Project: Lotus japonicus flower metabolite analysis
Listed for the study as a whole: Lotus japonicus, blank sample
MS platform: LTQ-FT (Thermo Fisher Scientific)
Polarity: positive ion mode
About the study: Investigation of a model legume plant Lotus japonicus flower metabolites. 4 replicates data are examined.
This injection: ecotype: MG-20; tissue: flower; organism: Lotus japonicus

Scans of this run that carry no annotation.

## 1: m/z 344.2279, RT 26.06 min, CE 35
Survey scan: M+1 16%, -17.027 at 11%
      m/e        RA
  327.221      1000
  328.202       102

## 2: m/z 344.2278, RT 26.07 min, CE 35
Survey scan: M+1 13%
      m/e        RA
  327.186      1000
  328.217        77

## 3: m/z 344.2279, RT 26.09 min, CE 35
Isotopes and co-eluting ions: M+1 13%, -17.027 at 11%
      m/e        RA
  327.150      1000
  328.272        85

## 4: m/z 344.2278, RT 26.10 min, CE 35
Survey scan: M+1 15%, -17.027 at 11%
      m/e        RA
  327.183      1000
  328.265        80

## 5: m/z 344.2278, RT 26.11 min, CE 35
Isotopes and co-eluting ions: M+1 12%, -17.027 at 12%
      m/e        RA
  327.197      1000
  328.195        84

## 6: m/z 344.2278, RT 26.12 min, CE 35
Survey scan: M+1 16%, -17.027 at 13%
      m/e        RA
  327.163      1000
  328.301        92

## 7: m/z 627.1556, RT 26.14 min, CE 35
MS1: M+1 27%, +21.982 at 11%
      m/e        RA
  303.093       310
  464.975      1000
  466.036        93

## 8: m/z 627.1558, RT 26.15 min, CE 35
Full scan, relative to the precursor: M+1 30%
      m/e        RA
  303.100       320
  465.028      1000
  466.032       104

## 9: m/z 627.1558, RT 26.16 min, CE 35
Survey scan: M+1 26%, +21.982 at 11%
      m/e        RA
  303.070       325
  465.028      1000
  466.033       110

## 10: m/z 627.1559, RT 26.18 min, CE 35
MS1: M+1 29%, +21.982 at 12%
      m/e        RA
  303.068       295
  465.050      1000
  466.089        76

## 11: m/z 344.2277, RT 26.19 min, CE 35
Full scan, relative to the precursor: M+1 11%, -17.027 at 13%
      m/e        RA
  327.153      1000
  328.174        69

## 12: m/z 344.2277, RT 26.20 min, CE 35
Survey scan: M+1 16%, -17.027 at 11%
      m/e        RA
  327.213      1000
  328.269        68

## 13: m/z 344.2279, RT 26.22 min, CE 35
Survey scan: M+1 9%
      m/e        RA
  327.176      1000
  328.217        70

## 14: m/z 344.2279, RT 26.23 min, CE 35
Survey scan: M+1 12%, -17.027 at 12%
      m/e        RA
  327.174      1000
  328.144        72

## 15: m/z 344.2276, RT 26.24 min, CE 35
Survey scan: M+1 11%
      m/e        RA
  327.202      1000
  328.274        81

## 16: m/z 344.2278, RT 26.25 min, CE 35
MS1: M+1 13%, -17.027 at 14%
      m/e        RA
  327.152      1000
  328.199        74

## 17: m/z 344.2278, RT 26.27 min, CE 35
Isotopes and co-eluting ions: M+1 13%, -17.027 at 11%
      m/e        RA
  327.139      1000
  328.191        70

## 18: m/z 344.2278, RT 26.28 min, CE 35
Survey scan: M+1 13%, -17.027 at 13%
      m/e        RA
  327.179      1000
  328.266        92

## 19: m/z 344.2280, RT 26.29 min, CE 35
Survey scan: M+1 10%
      m/e        RA
  327.177      1000
  328.288        40

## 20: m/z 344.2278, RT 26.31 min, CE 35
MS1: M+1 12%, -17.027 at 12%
      m/e        RA
  327.148      1000
  328.188        65

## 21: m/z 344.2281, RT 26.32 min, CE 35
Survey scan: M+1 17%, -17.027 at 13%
      m/e        RA
  327.135      1000
  328.280        79

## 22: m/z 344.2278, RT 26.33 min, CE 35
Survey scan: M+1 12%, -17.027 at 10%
      m/e        RA
  327.189      1000
  328.273        66

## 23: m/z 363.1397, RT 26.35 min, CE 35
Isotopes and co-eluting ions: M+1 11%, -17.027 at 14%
      m/e        RA
  346.057      1000
  347.116       116

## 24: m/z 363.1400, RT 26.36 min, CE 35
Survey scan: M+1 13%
      m/e        RA
  346.098      1000
  347.216       116

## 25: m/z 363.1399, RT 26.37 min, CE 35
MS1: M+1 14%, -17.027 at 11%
      m/e        RA
  346.064      1000
  347.189       129

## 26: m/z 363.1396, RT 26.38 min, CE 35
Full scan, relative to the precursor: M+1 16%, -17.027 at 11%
      m/e        RA
  346.082      1000
  347.220       107

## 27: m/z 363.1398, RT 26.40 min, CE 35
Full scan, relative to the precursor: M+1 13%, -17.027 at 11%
      m/e        RA
  346.117      1000
  347.206       124

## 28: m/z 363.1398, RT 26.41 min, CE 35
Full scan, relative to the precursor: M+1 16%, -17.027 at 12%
      m/e        RA
  346.068      1000
  347.126       115

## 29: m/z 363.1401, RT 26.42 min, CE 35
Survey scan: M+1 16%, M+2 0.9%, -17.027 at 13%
      m/e        RA
  346.096      1000
  347.143       118

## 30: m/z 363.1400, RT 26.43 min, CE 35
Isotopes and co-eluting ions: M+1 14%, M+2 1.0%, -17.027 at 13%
      m/e        RA
  346.079      1000
  347.124       130

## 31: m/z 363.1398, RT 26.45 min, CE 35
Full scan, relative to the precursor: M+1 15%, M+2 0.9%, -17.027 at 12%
      m/e        RA
  346.109      1000
  347.104       133

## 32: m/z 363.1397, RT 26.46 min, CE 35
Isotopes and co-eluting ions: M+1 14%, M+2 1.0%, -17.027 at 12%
      m/e        RA
  346.120      1000
  347.092       130

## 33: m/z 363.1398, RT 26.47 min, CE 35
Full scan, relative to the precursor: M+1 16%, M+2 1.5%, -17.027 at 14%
      m/e        RA
  346.089      1000
  347.225       104

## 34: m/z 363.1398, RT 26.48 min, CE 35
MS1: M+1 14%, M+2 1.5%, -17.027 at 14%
      m/e        RA
  346.090      1000
  347.108       119

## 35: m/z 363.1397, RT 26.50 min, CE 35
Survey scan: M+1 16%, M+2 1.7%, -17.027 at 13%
      m/e        RA
  346.115      1000
  347.221       114

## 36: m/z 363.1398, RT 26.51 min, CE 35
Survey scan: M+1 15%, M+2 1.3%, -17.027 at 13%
      m/e        RA
  346.136      1000
  347.209       116

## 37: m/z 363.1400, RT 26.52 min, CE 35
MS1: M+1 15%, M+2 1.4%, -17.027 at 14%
      m/e        RA
  346.151      1000
  347.233       112

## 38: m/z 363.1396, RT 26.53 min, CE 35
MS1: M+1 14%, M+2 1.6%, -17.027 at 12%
      m/e        RA
  346.132      1000
  347.183       118

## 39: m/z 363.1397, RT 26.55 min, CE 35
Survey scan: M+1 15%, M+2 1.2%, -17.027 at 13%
      m/e        RA
  346.030      1000
  347.065       146

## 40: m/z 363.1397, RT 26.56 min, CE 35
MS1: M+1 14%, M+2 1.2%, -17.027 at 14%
      m/e        RA
  346.086      1000
  347.116       131
